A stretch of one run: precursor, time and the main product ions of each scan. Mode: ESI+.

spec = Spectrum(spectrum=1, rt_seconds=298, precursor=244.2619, ions={
    130.996: 0.38,
    131.105: 0.25,
    176.093: 0.26,
    180.010: 0.42,
    192.138: 0.30,
    200.969: 0.33,
    212.088: 0.42,
    214.096: 0.43,
    227.200: 0.30,
    244.263: 1.00
})

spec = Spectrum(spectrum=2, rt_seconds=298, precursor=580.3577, ions={
    243.079: 0.85,
    272.273: 0.79,
    284.135: 0.98,
    336.221: 0.75,
    376.221: 0.74,
    443.944: 0.80,
    455.177: 0.75,
    475.274: 0.82,
    521.046: 1.00,
    577.325: 0.80
})

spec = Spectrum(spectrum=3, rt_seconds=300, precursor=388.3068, ions={
    110.076: 0.71,
    129.064: 0.76,
    163.115: 0.72,
    252.993: 0.81,
    285.253: 0.76,
    319.138: 0.88,
    334.169: 0.81,
    351.241: 0.85,
    371.207: 0.69,
    386.164: 1.00
})

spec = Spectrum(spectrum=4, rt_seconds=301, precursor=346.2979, ions={
    112.031: 0.38,
    227.199: 0.52,
    229.211: 0.41,
    240.232: 0.32,
    241.235: 0.30,
    305.242: 0.31,
    340.177: 0.36,
    343.980: 0.28,
    344.280: 0.31,
    346.302: 1.00
})

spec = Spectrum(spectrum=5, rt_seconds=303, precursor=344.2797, ions={
    115.085: 0.08,
    135.084: 0.08,
    143.085: 0.08,
    174.991: 0.09,
    207.884: 0.08,
    240.231: 0.30,
    277.147: 0.07,
    282.794: 0.09,
    285.208: 0.14,
    344.281: 1.00
})

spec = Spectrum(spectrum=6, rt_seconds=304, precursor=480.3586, ions={
    83.951: 0.69,
    149.097: 0.87,
    164.029: 0.72,
    288.976: 0.72,
    345.225: 1.00,
    387.194: 0.79,
    426.211: 0.85,
    429.104: 0.93,
    478.275: 0.82,
    480.354: 0.72
})

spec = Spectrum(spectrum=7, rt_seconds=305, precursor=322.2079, ions={
    107.046: 0.48,
    140.037: 1.00,
    155.110: 0.48,
    188.941: 0.56,
    228.970: 0.46,
    231.174: 0.44,
    272.176: 0.59,
    275.159: 0.42,
    307.213: 0.45,
    322.210: 0.71
})

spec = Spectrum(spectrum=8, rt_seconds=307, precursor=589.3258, ions={
    139.071: 0.38,
    169.109: 0.34,
    213.117: 0.50,
    227.127: 0.98,
    381.202: 0.29,
    383.204: 0.45,
    401.225: 0.36,
    402.223: 0.39,
    415.227: 1.00,
    553.298: 0.37
})

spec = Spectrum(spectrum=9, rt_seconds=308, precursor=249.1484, ions={
    148.056: 0.17,
    161.070: 0.27,
    200.879: 0.13,
    208.938: 0.07,
    213.037: 0.18,
    215.114: 0.24,
    217.141: 0.07,
    232.071: 0.21,
    247.115: 0.10,
    249.148: 1.00
})

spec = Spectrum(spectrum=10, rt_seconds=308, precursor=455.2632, ions={
    240.162: 0.31,
    314.223: 0.29,
    344.253: 0.35,
    344.704: 0.32,
    408.702: 0.34,
    421.274: 0.30,
    442.281: 0.40,
    444.079: 0.28,
    453.235: 0.28,
    455.264: 1.00
})

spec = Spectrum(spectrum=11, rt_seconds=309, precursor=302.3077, ions={
    113.055: 0.84,
    118.089: 0.89,
    129.071: 0.78,
    177.164: 0.95,
    215.090: 0.82,
    239.857: 0.85,
    261.967: 1.00,
    286.273: 0.89,
    291.166: 0.87,
    300.304: 0.89
})

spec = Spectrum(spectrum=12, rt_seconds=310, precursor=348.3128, ions={
    130.875: 0.11,
    230.047: 0.10,
    239.229: 0.11,
    261.117: 0.11,
    267.127: 0.13,
    312.289: 0.13,
    322.850: 0.10,
    330.300: 0.30,
    346.300: 0.17,
    348.312: 1.00
})

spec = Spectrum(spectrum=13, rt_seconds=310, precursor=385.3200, ions={
    116.069: 0.38,
    160.097: 0.34,
    160.119: 0.34,
    286.077: 0.34,
    292.931: 0.35,
    313.169: 0.29,
    349.189: 0.34,
    365.981: 0.34,
    383.250: 0.62,
    385.318: 1.00
})

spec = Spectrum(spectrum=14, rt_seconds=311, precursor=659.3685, ions={
    135.047: 0.40,
    199.027: 0.47,
    237.232: 0.44,
    263.144: 0.40,
    330.299: 1.00,
    399.230: 0.45,
    471.261: 0.41,
    609.355: 0.43,
    625.252: 0.41,
    657.768: 0.47
})

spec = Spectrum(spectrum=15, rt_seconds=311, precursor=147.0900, ions={
    111.104: 0.54,
    129.110: 1.00,
    130.051: 0.44,
    130.959: 0.48,
    131.968: 0.40,
    132.068: 0.57,
    132.103: 0.45,
    138.113: 0.52,
    144.977: 0.52,
    145.092: 0.67
})

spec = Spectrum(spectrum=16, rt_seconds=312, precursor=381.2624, ions={
    187.093: 0.08,
    207.141: 0.10,
    237.113: 0.12,
    321.118: 0.08,
    335.142: 0.10,
    353.169: 0.10,
    364.201: 0.08,
    379.198: 0.10,
    379.319: 0.12,
    381.264: 1.00
})

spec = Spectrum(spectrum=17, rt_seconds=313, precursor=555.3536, ions={
    97.023: 0.80,
    227.125: 0.83,
    258.138: 1.00,
    368.252: 0.75,
    406.184: 0.80,
    407.203: 0.76,
    417.952: 0.92,
    470.937: 0.78,
    477.164: 0.80,
    553.293: 0.86
})

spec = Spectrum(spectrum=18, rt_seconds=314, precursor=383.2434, ions={
    175.125: 0.04,
    237.018: 0.03,
    245.151: 0.03,
    249.127: 0.03,
    250.086: 0.04,
    274.954: 0.03,
    313.200: 0.03,
    381.261: 0.44,
    381.321: 0.03,
    383.240: 1.00
})

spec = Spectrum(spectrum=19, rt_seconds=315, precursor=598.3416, ions={
    268.267: 0.53,
    287.169: 0.44,
    313.183: 0.35,
    387.245: 0.37,
    415.713: 0.46,
    436.217: 0.34,
    463.114: 0.38,
    509.204: 0.44,
    595.350: 1.00,
    596.350: 0.48
})

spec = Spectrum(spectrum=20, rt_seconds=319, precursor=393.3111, ions={
    126.053: 0.08,
    146.837: 0.06,
    169.151: 0.08,
    268.263: 0.11,
    289.734: 0.06,
    327.670: 0.08,
    336.324: 0.06,
    346.672: 0.09,
    376.271: 0.06,
    393.308: 1.00
})

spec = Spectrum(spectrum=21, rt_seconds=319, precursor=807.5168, ions={
    268.261: 0.41,
    393.306: 1.00,
    437.200: 0.84,
    438.184: 0.50,
    438.217: 0.29,
    519.299: 0.32,
    527.023: 0.30,
    535.151: 0.28,
    610.396: 0.26,
    684.124: 0.30
})

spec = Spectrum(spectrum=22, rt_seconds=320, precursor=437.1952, ions={
    233.054: 0.11,
    257.052: 0.10,
    343.238: 0.10,
    379.125: 0.10,
    420.335: 0.10,
    429.719: 0.11,
    435.235: 0.12,
    435.242: 0.11,
    435.272: 0.11,
    437.192: 1.00
})

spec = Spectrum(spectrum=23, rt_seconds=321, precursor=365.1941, ions={
    120.876: 0.41,
    123.045: 0.43,
    211.090: 0.35,
    251.088: 0.36,
    251.170: 0.37,
    260.237: 0.38,
    289.135: 0.38,
    348.245: 0.59,
    350.213: 0.35,
    365.189: 1.00
})

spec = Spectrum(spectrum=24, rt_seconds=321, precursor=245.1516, ions={
    147.086: 0.37,
    157.104: 0.44,
    197.092: 0.39,
    205.144: 0.52,
    209.166: 0.43,
    210.157: 0.38,
    227.179: 0.43,
    243.067: 0.38,
    243.101: 0.52,
    245.153: 1.00
})

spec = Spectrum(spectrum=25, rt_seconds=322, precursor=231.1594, ions={
    111.078: 0.39,
    120.104: 0.53,
    123.116: 0.33,
    139.077: 0.40,
    185.118: 1.00,
    191.967: 0.31,
    203.129: 0.73,
    204.090: 0.37,
    209.062: 0.32,
    219.108: 0.32
})

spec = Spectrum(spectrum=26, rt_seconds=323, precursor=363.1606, ions={
    103.890: 1.00,
    125.093: 0.69,
    147.115: 0.58,
    227.062: 0.72,
    250.077: 0.66,
    274.097: 0.63,
    276.236: 0.69,
    290.249: 0.68,
    303.298: 0.71,
    348.252: 0.65
})

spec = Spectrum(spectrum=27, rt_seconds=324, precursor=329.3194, ions={
    115.078: 0.32,
    124.120: 0.26,
    132.082: 0.22,
    223.067: 0.25,
    262.989: 0.21,
    268.260: 1.00,
    268.821: 0.20,
    274.169: 0.36,
    278.218: 0.22,
    291.203: 0.43
})

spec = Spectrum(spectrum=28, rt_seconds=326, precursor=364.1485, ions={
    119.083: 0.24,
    134.093: 0.27,
    135.106: 0.24,
    239.133: 0.25,
    269.222: 0.23,
    305.107: 0.56,
    326.301: 0.51,
    344.312: 1.00,
    345.322: 0.40,
    362.325: 0.60
})

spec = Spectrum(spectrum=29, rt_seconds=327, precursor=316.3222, ions={
    147.115: 0.10,
    149.064: 0.12,
    171.079: 0.10,
    186.193: 0.10,
    268.261: 0.11,
    269.260: 0.21,
    273.221: 0.11,
    301.219: 0.26,
    314.327: 0.28,
    316.322: 1.00
})

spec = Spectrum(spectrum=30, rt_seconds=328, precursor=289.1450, ions={
    114.092: 0.34,
    183.129: 0.31,
    191.102: 0.31,
    193.116: 0.30,
    211.231: 0.29,
    227.178: 0.30,
    231.161: 0.42,
    237.851: 0.29,
    270.283: 1.00,
    272.294: 0.58
})

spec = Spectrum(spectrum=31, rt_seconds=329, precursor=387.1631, ions={
    136.921: 0.27,
    184.094: 0.25,
    201.149: 0.29,
    282.239: 0.26,
    305.109: 1.00,
    311.230: 0.31,
    323.121: 0.64,
    324.134: 0.30,
    346.139: 0.49,
    348.174: 0.26
})

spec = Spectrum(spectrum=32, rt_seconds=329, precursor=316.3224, ions={
    105.036: 0.43,
    127.071: 0.35,
    150.067: 0.30,
    250.228: 0.30,
    269.262: 0.64,
    282.272: 0.32,
    296.162: 0.29,
    299.204: 0.40,
    313.316: 0.34,
    316.322: 1.00
})

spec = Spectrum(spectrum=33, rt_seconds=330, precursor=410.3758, ions={
    122.016: 0.47,
    147.112: 0.58,
    245.147: 0.51,
    250.937: 0.49,
    263.147: 0.43,
    366.198: 0.44,
    367.368: 1.00,
    371.181: 0.46,
    386.156: 0.49,
    391.277: 0.46
})

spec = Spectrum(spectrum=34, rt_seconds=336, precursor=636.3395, ions={
    244.114: 0.55,
    284.185: 0.68,
    307.182: 0.67,
    311.132: 0.92,
    351.181: 0.52,
    433.290: 0.54,
    477.294: 0.55,
    625.395: 0.89,
    626.695: 0.55,
    633.364: 1.00
})

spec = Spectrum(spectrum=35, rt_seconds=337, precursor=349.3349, ions={
    124.107: 0.26,
    211.208: 0.28,
    218.177: 0.26,
    221.100: 0.37,
    231.141: 0.25,
    255.255: 0.25,
    265.097: 0.25,
    311.133: 1.00,
    347.258: 0.26,
    347.308: 0.32
})

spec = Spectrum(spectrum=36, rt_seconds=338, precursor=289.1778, ions={
    134.121: 0.25,
    169.120: 0.13,
    205.201: 0.20,
    217.135: 0.16,
    228.799: 0.16,
    249.155: 0.16,
    269.271: 0.16,
    287.078: 0.22,
    287.162: 0.14,
    289.180: 1.00
})

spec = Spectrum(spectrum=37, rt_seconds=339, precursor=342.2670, ions={
    149.128: 0.87,
    188.954: 1.00,
    211.130: 0.89,
    229.136: 0.83,
    237.226: 0.85,
    240.235: 0.96,
    303.180: 0.87,
    324.128: 1.00,
    340.262: 0.85,
    340.309: 0.83
})

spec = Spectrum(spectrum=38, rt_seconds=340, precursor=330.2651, ions={
    106.054: 0.59,
    107.967: 0.73,
    125.133: 0.68,
    205.107: 0.69,
    245.197: 0.58,
    269.144: 0.59,
    282.282: 0.77,
    312.267: 0.59,
    314.311: 1.00,
    315.310: 0.78
})

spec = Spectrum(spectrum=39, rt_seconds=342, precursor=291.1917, ions={
    116.105: 0.45,
    121.062: 0.44,
    157.017: 0.45,
    157.104: 0.40,
    160.132: 1.00,
    223.135: 0.47,
    253.167: 0.50,
    275.149: 0.42,
    286.276: 0.40,
    291.196: 0.50
})

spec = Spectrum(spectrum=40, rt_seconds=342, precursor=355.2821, ions={
    121.123: 0.42,
    130.145: 0.41,
    159.046: 0.47,
    171.033: 0.46,
    245.228: 0.39,
    322.307: 0.47,
    332.933: 0.38,
    340.325: 1.00,
    353.183: 0.43,
    353.229: 0.92
})

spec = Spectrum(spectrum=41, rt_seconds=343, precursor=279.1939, ions={
    105.070: 0.37,
    139.109: 0.25,
    149.096: 0.33,
    149.137: 0.30,
    243.126: 0.26,
    257.135: 0.49,
    258.160: 0.35,
    261.197: 0.30,
    277.103: 0.27,
    279.194: 1.00
})

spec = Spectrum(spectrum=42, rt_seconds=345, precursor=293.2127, ions={
    143.083: 0.23,
    151.110: 0.24,
    160.134: 1.00,
    165.127: 0.26,
    233.087: 0.25,
    237.214: 0.27,
    273.211: 0.26,
    278.284: 0.28,
    291.159: 0.36,
    293.216: 0.52
})

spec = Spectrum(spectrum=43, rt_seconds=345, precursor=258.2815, ions={
    107.083: 0.13,
    109.103: 0.23,
    125.956: 0.15,
    215.201: 0.14,
    221.186: 0.19,
    222.188: 0.14,
    239.189: 0.13,
    248.129: 0.14,
    256.300: 0.73,
    258.280: 1.00
})

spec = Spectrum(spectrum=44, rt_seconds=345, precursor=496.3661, ions={
    171.103: 0.42,
    191.042: 0.44,
    209.116: 0.35,
    279.175: 0.35,
    298.159: 0.55,
    309.173: 0.36,
    333.191: 0.43,
    401.252: 0.46,
    476.356: 0.38,
    496.361: 1.00
})

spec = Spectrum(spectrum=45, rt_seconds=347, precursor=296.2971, ions={
    121.064: 0.39,
    130.930: 0.33,
    205.095: 0.41,
    217.027: 0.43,
    239.238: 0.37,
    252.244: 0.33,
    279.138: 0.38,
    294.206: 0.34,
    294.247: 0.36,
    296.295: 1.00
})

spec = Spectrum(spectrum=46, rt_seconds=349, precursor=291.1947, ions={
    156.103: 0.30,
    160.044: 0.23,
    160.133: 0.51,
    230.092: 0.22,
    233.081: 0.22,
    249.149: 0.26,
    273.180: 0.22,
    273.218: 0.23,
    289.142: 0.24,
    291.193: 1.00
})

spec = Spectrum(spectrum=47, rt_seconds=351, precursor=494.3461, ions={
    243.166: 0.32,
    255.087: 0.37,
    322.975: 0.38,
    374.135: 0.35,
    376.881: 0.36,
    378.347: 0.37,
    455.232: 0.35,
    481.272: 0.47,
    490.929: 0.34,
    494.340: 1.00
})

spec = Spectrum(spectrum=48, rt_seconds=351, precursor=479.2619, ions={
    151.115: 0.27,
    195.096: 0.25,
    235.143: 0.26,
    241.038: 0.30,
    264.272: 0.26,
    334.682: 0.32,
    352.152: 0.26,
    383.209: 0.24,
    477.347: 0.39,
    479.264: 1.00
})

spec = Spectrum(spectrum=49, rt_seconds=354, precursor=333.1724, ions={
    153.128: 0.14,
    176.013: 0.15,
    219.207: 0.17,
    253.212: 1.00,
    255.246: 0.16,
    287.236: 0.12,
    290.188: 0.13,
    292.158: 0.13,
    331.116: 0.13,
    331.189: 0.19
})

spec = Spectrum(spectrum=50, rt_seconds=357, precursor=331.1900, ions={
    108.093: 0.16,
    121.097: 0.16,
    155.102: 0.17,
    203.193: 0.16,
    241.008: 0.20,
    253.211: 1.00,
    289.152: 0.22,
    329.196: 0.26,
    329.247: 0.17,
    331.188: 0.62
})

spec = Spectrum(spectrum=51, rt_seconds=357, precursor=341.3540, ions={
    192.202: 0.07,
    199.064: 0.07,
    240.232: 0.13,
    251.066: 0.07,
    261.185: 0.07,
    270.141: 0.08,
    282.323: 0.08,
    292.087: 0.07,
    296.294: 0.27,
    341.353: 1.00
})

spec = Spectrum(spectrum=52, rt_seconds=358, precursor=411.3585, ions={
    136.955: 0.39,
    151.132: 0.53,
    163.112: 0.44,
    260.157: 0.42,
    289.179: 0.43,
    324.156: 0.44,
    355.158: 0.44,
    369.152: 0.49,
    409.208: 0.73,
    411.360: 1.00
})

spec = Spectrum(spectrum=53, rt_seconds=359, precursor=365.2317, ions={
    176.886: 0.21,
    223.139: 0.22,
    304.220: 0.22,
    318.321: 0.25,
    325.140: 0.22,
    335.728: 0.30,
    344.198: 0.22,
    349.140: 0.22,
    363.251: 0.24,
    365.232: 1.00
})

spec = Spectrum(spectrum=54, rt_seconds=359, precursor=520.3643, ions={
    189.127: 0.14,
    243.179: 0.17,
    358.168: 0.14,
    370.328: 0.31,
    371.346: 0.14,
    418.302: 0.14,
    511.028: 0.17,
    517.326: 0.13,
    517.627: 0.14,
    520.359: 1.00
})

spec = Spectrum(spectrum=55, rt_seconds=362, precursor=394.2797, ions={
    107.085: 0.86,
    122.028: 0.95,
    123.113: 0.90,
    177.167: 0.88,
    200.078: 0.90,
    203.181: 1.00,
    248.203: 0.98,
    274.259: 0.84,
    356.154: 0.95,
    394.281: 0.97
})

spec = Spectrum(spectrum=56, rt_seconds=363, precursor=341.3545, ions={
    105.031: 0.11,
    163.075: 0.22,
    190.144: 0.10,
    241.852: 0.10,
    260.214: 0.09,
    296.294: 0.26,
    297.300: 0.15,
    322.243: 0.11,
    339.246: 0.10,
    341.354: 1.00
})

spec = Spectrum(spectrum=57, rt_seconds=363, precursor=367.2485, ions={
    281.157: 0.13,
    301.688: 0.12,
    321.689: 0.12,
    324.193: 0.11,
    327.192: 0.19,
    349.146: 0.14,
    365.139: 1.00,
    365.230: 0.28,
    365.270: 0.20,
    367.245: 0.25
})

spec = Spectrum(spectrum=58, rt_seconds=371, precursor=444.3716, ions={
    142.939: 0.10,
    178.965: 0.14,
    289.185: 0.13,
    308.774: 0.11,
    311.185: 0.11,
    335.684: 0.12,
    363.251: 0.12,
    398.705: 0.11,
    442.318: 0.11,
    444.369: 1.00
})

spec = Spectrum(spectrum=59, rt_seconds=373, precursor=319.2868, ions={
    133.085: 0.56,
    151.097: 1.00,
    153.126: 0.12,
    169.194: 0.27,
    188.122: 0.10,
    241.116: 0.10,
    259.188: 0.11,
    278.178: 0.10,
    317.118: 0.13,
    317.211: 0.38
})

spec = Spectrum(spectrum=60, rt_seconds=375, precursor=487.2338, ions={
    134.119: 0.05,
    142.952: 0.05,
    183.131: 0.05,
    191.025: 0.06,
    238.195: 0.05,
    244.170: 0.05,
    247.155: 0.05,
    339.252: 0.05,
    485.222: 0.05,
    487.231: 1.00
})

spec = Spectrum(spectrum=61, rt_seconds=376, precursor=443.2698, ions={
    133.083: 0.05,
    195.122: 0.19,
    257.246: 0.06,
    319.275: 0.06,
    363.310: 1.00,
    364.312: 0.21,
    365.313: 0.13,
    396.209: 0.05,
    399.245: 0.05,
    441.247: 0.05
})

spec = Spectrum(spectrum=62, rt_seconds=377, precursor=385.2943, ions={
    117.051: 0.38,
    122.089: 0.34,
    131.078: 0.39,
    270.203: 0.38,
    301.139: 0.32,
    319.220: 0.31,
    321.207: 0.32,
    366.148: 0.37,
    368.249: 0.34,
    385.291: 1.00
})

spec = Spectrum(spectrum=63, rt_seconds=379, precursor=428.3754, ions={
    97.098: 0.06,
    106.081: 0.06,
    149.130: 0.07,
    163.952: 0.08,
    309.284: 0.13,
    310.287: 0.11,
    335.229: 0.06,
    339.160: 0.06,
    426.357: 0.41,
    428.371: 1.00
})

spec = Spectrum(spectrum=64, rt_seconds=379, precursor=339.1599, ions={
    93.056: 0.09,
    95.061: 0.10,
    141.959: 0.14,
    142.940: 0.22,
    191.188: 0.10,
    220.985: 0.09,
    241.221: 0.09,
    293.173: 0.09,
    337.106: 0.10,
    339.160: 1.00
})

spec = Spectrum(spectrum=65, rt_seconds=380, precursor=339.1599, ions={
    141.094: 0.09,
    142.936: 0.19,
    223.132: 0.09,
    235.118: 0.10,
    244.092: 0.09,
    330.707: 0.11,
    333.656: 0.11,
    337.102: 0.14,
    337.273: 0.09,
    339.158: 1.00
})

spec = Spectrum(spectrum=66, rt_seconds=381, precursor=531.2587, ions={
    87.021: 0.14,
    168.109: 0.14,
    179.986: 0.16,
    185.133: 0.13,
    233.093: 0.15,
    283.246: 0.13,
    289.978: 0.15,
    363.248: 0.13,
    451.292: 0.14,
    531.259: 1.00
})

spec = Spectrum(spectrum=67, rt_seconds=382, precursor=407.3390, ions={
    133.086: 0.84,
    134.999: 0.82,
    195.115: 0.65,
    213.220: 0.85,
    239.152: 0.75,
    321.089: 0.67,
    331.196: 0.64,
    350.127: 1.00,
    374.177: 0.73,
    405.263: 0.75
})

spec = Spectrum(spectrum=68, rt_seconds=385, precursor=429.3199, ions={
    138.101: 0.12,
    227.200: 0.11,
    309.284: 0.33,
    348.100: 0.11,
    368.328: 0.12,
    385.179: 0.12,
    401.204: 0.13,
    426.356: 0.30,
    427.361: 0.38,
    429.315: 1.00
})

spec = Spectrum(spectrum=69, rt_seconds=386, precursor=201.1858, ions={
    103.075: 0.08,
    111.118: 0.06,
    118.982: 0.08,
    125.096: 0.07,
    137.074: 0.10,
    145.117: 0.07,
    160.139: 0.07,
    170.092: 0.09,
    177.100: 0.07,
    201.184: 1.00
})

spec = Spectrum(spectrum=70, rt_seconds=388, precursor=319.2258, ions={
    137.137: 0.28,
    160.119: 0.23,
    165.160: 0.26,
    192.787: 0.26,
    301.213: 0.28,
    301.297: 0.25,
    302.215: 0.43,
    312.046: 0.25,
    317.201: 0.25,
    319.227: 1.00
})

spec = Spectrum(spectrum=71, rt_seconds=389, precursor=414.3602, ions={
    142.122: 0.05,
    198.054: 0.05,
    297.281: 0.06,
    306.070: 0.04,
    337.331: 0.04,
    355.337: 0.04,
    369.155: 0.05,
    369.197: 0.04,
    391.170: 0.04,
    414.359: 1.00
})

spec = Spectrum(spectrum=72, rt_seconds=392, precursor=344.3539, ions={
    133.068: 0.17,
    157.009: 0.18,
    272.767: 0.18,
    297.149: 0.17,
    326.341: 0.74,
    327.348: 0.26,
    342.225: 0.20,
    342.288: 0.19,
    342.332: 0.27,
    344.352: 1.00
})

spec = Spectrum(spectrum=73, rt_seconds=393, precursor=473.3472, ions={
    191.144: 0.48,
    287.192: 0.53,
    301.222: 0.47,
    303.298: 0.54,
    347.128: 0.47,
    392.175: 0.48,
    403.213: 0.48,
    405.185: 0.49,
    471.307: 0.64,
    473.347: 1.00
})

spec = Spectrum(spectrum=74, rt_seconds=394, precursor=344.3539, ions={
    104.999: 0.33,
    133.985: 0.22,
    199.134: 0.22,
    203.783: 0.24,
    225.126: 0.25,
    326.342: 1.00,
    327.149: 0.25,
    327.206: 0.23,
    329.276: 0.25,
    344.352: 0.56
})

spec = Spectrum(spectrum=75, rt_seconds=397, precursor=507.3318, ions={
    101.036: 0.04,
    238.156: 0.03,
    269.249: 0.05,
    299.232: 0.04,
    365.281: 0.04,
    431.189: 0.04,
    447.242: 0.03,
    468.298: 0.03,
    490.455: 0.04,
    507.329: 1.00
})

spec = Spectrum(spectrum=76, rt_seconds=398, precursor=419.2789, ions={
    221.788: 0.04,
    270.956: 0.04,
    293.142: 0.05,
    315.187: 0.05,
    321.240: 0.05,
    380.817: 0.05,
    381.237: 0.05,
    417.212: 0.05,
    417.339: 0.04,
    419.277: 1.00
})

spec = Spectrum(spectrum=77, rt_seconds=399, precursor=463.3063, ions={
    166.090: 0.10,
    226.145: 0.09,
    358.187: 0.08,
    373.205: 0.09,
    377.221: 0.09,
    382.115: 0.10,
    407.175: 0.09,
    454.409: 0.11,
    461.280: 0.12,
    463.303: 1.00
})

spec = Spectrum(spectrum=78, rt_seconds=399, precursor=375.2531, ions={
    209.186: 0.22,
    245.222: 0.26,
    283.166: 0.28,
    293.122: 0.20,
    307.164: 0.29,
    315.193: 0.21,
    344.826: 0.26,
    345.676: 0.24,
    357.201: 0.27,
    375.253: 1.00
})

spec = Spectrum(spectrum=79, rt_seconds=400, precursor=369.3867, ions={
    95.082: 0.19,
    132.105: 0.17,
    180.090: 0.19,
    196.015: 0.17,
    304.175: 0.17,
    307.226: 0.25,
    324.092: 0.17,
    334.701: 0.17,
    367.281: 0.92,
    369.382: 1.00
})

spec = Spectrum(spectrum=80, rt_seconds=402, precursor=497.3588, ions={
    98.875: 0.25,
    109.107: 0.25,
    223.105: 0.23,
    271.162: 1.00,
    272.168: 0.19,
    362.281: 0.23,
    383.182: 0.32,
    384.199: 0.20,
    495.312: 0.25,
    497.358: 0.23
})

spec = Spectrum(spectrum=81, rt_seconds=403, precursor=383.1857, ions={
    239.152: 0.04,
    276.309: 0.04,
    314.113: 0.06,
    324.250: 0.04,
    326.066: 0.04,
    341.221: 0.09,
    359.218: 0.04,
    381.263: 0.07,
    381.342: 0.04,
    383.184: 1.00
})

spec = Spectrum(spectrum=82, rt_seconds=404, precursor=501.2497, ions={
    113.061: 0.16,
    285.169: 0.16,
    353.273: 0.21,
    372.224: 0.16,
    377.167: 0.26,
    383.201: 0.19,
    428.243: 0.16,
    487.307: 0.16,
    499.376: 0.18,
    501.248: 1.00
})

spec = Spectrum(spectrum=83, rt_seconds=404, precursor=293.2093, ions={
    125.096: 0.11,
    140.103: 0.11,
    142.125: 0.14,
    160.134: 0.32,
    161.135: 0.14,
    172.985: 0.12,
    195.135: 0.13,
    209.088: 0.11,
    277.216: 0.12,
    293.209: 1.00
})

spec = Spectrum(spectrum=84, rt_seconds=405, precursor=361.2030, ions={
    204.938: 0.22,
    239.132: 0.18,
    245.232: 0.16,
    268.292: 0.17,
    281.243: 1.00,
    282.247: 0.43,
    317.207: 0.19,
    346.887: 0.18,
    352.952: 0.26,
    359.228: 0.17
})

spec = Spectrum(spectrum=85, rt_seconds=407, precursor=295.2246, ions={
    95.086: 0.65,
    113.091: 0.50,
    160.131: 0.74,
    193.119: 0.55,
    241.089: 0.71,
    243.191: 0.83,
    249.230: 0.55,
    272.156: 0.52,
    293.211: 0.70,
    295.223: 1.00
})

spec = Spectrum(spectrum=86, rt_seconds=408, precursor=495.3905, ions={
    97.096: 0.38,
    133.083: 0.54,
    177.107: 1.00,
    289.135: 0.40,
    302.287: 0.57,
    327.204: 0.53,
    479.344: 0.38,
    493.293: 0.45,
    493.361: 0.48,
    495.397: 0.53
})

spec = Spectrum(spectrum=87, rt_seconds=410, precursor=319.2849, ions={
    107.077: 0.43,
    131.000: 0.30,
    133.083: 0.38,
    151.100: 1.00,
    152.095: 0.28,
    199.069: 0.36,
    207.218: 0.33,
    215.181: 0.32,
    225.230: 0.30,
    317.214: 0.85
})

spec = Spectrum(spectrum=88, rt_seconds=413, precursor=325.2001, ions={
    145.113: 0.06,
    179.146: 0.05,
    232.177: 0.05,
    253.254: 0.06,
    267.189: 0.10,
    269.132: 0.05,
    291.162: 0.05,
    323.172: 0.05,
    323.274: 0.16,
    325.200: 1.00
})

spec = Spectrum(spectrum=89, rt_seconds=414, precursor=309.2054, ions={
    115.065: 0.18,
    147.117: 0.19,
    223.115: 0.12,
    242.143: 0.11,
    266.194: 0.15,
    267.191: 0.12,
    273.886: 0.12,
    307.146: 0.13,
    307.226: 0.14,
    309.206: 1.00
})

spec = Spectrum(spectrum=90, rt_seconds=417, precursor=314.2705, ions={
    103.968: 0.42,
    109.101: 0.43,
    136.044: 0.44,
    158.991: 0.36,
    239.241: 1.00,
    245.182: 0.35,
    253.212: 0.37,
    277.246: 0.39,
    295.252: 0.35,
    312.268: 0.36
})

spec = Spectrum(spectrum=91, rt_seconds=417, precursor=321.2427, ions={
    95.083: 0.14,
    135.119: 0.14,
    155.033: 0.14,
    158.958: 0.15,
    167.138: 0.14,
    191.152: 0.17,
    263.206: 0.17,
    275.203: 0.24,
    277.187: 0.17,
    321.241: 1.00
})

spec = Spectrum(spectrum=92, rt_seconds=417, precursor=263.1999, ions={
    81.986: 0.15,
    129.115: 0.24,
    160.135: 0.23,
    181.173: 0.19,
    223.098: 0.24,
    241.113: 0.17,
    261.131: 0.62,
    263.197: 1.00
})

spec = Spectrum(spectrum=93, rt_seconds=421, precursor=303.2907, ions={
    143.104: 1.00,
    259.325: 0.58,
    261.155: 0.67,
    265.246: 0.58,
    279.101: 0.82,
    279.160: 0.66,
    281.167: 0.63,
    297.173: 0.63,
    301.058: 0.76,
    301.167: 0.67
})

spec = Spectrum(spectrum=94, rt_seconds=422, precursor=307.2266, ions={
    121.105: 0.18,
    139.111: 0.16,
    149.018: 0.20,
    181.881: 0.17,
    223.120: 0.21,
    247.202: 0.16,
    264.207: 0.17,
    269.194: 0.20,
    305.165: 0.19,
    307.225: 1.00
})

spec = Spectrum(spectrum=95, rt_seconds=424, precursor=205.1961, ions={
    107.089: 0.41,
    121.095: 0.31,
    130.041: 0.29,
    135.172: 0.39,
    145.930: 0.38,
    149.135: 0.34,
    150.145: 0.57,
    185.052: 0.39,
    191.119: 0.39,
    205.193: 1.00
})

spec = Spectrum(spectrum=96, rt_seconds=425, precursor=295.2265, ions={
    92.864: 0.49,
    127.100: 0.46,
    151.118: 0.51,
    160.134: 1.00,
    161.136: 0.46,
    197.145: 0.47,
    257.247: 0.45,
    275.258: 0.44,
    275.760: 0.45,
    293.241: 0.89
})

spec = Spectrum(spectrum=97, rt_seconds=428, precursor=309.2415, ions={
    229.217: 0.24,
    233.176: 0.21,
    256.172: 0.20,
    257.183: 0.30,
    267.165: 0.26,
    275.204: 0.24,
    303.188: 0.23,
    307.152: 0.29,
    307.223: 0.23,
    309.244: 1.00
})

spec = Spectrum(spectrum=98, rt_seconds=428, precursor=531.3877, ions={
    313.221: 0.03,
    387.266: 0.03,
    471.240: 0.17,
    523.799: 0.02,
    528.334: 0.02,
    529.009: 0.02,
    529.314: 0.04,
    529.367: 0.04,
    529.471: 0.03,
    531.386: 1.00
})

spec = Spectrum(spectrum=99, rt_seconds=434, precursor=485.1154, ions={
    154.933: 0.19,
    229.163: 0.18,
    285.062: 0.17,
    327.199: 0.21,
    391.343: 0.29,
    405.305: 0.17,
    408.195: 0.17,
    425.919: 0.18,
    482.308: 0.20,
    485.112: 1.00
})

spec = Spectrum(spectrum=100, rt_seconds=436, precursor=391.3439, ions={
    134.087: 0.39,
    136.990: 0.34,
    139.146: 0.44,
    177.109: 0.78,
    195.122: 0.59,
    317.976: 0.40,
    346.294: 0.34,
    353.260: 0.30,
    389.401: 0.44,
    391.339: 1.00
})

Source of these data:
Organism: Homo sapiens
Acquired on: maXis
Study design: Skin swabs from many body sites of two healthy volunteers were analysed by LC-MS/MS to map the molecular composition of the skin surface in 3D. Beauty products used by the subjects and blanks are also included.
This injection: extract: ethanol-water (1:1); clinical group: healthy; method: electrospray ionization (positive), C18 reverse phase, maXis Impact; material: skin swab
Data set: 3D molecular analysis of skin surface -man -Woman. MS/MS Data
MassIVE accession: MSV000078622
